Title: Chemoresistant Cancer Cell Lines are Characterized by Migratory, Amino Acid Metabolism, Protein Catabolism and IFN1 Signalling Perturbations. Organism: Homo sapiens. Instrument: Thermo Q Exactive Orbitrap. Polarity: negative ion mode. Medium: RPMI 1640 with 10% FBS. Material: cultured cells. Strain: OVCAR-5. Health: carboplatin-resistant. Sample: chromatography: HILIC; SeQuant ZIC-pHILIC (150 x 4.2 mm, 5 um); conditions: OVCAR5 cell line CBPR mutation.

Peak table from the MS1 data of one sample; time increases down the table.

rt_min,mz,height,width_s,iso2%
10.79,323.1035,1.6e6,9,38
10.79,739.4962,1.4e6,37,-
10.79,229.9830,1.3e6,12,-
10.79,210.0194,8.7e5,12,-
10.79,316.9181,8.3e5,12,-
10.79,210.0438,7.1e5,15,-
10.79,407.8480,6.3e5,14,-
10.79,229.7904,4.6e5,15,-
10.79,183.1387,4.0e5,36,-
10.79,224.8016,3.3e5,20,-
10.79,329.8792,2.8e5,13,-
10.79,203.8186,2.5e5,10,-
10.81,137.1042,2.3e6,14,-
10.81,318.9160,9.4e5,15,-
10.81,372.2207,4.8e5,18,-
10.81,327.8813,3.9e5,13,-
10.81,325.8834,3.3e5,11,-
10.82,339.0616,6.2e5,14,-
10.82,293.1756,5.7e5,58,-
10.82,130.0690,5.7e5,6,-
10.82,205.7993,5.0e5,10,-
10.82,203.8020,3.9e5,10,-
10.82,130.1067,3.4e5,10,-
10.82,256.0937,2.9e5,17,-
10.82,231.9804,2.5e5,8,-
10.84,203.8537,4.3e5,65,-
10.84,205.8580,2.9e5,9,-
10.85,677.4952,8.7e5,36,-
10.85,598.3818,8.2e5,24,-
10.85,161.8842,7.1e5,26,-
10.85,205.8518,5.3e5,66,-
10.85,238.1081,3.3e5,21,-
10.85,330.6620,3.3e5,15,-
10.85,148.0496,2.7e5,15,-
10.85,275.8549,2.5e5,22,-
10.87,236.7586,2.1e6,29,-
10.87,103.0147,1.1e6,12,-
10.87,159.8865,8.3e5,27,-
10.87,516.3295,3.8e5,17,-
10.87,321.6960,3.6e5,31,-
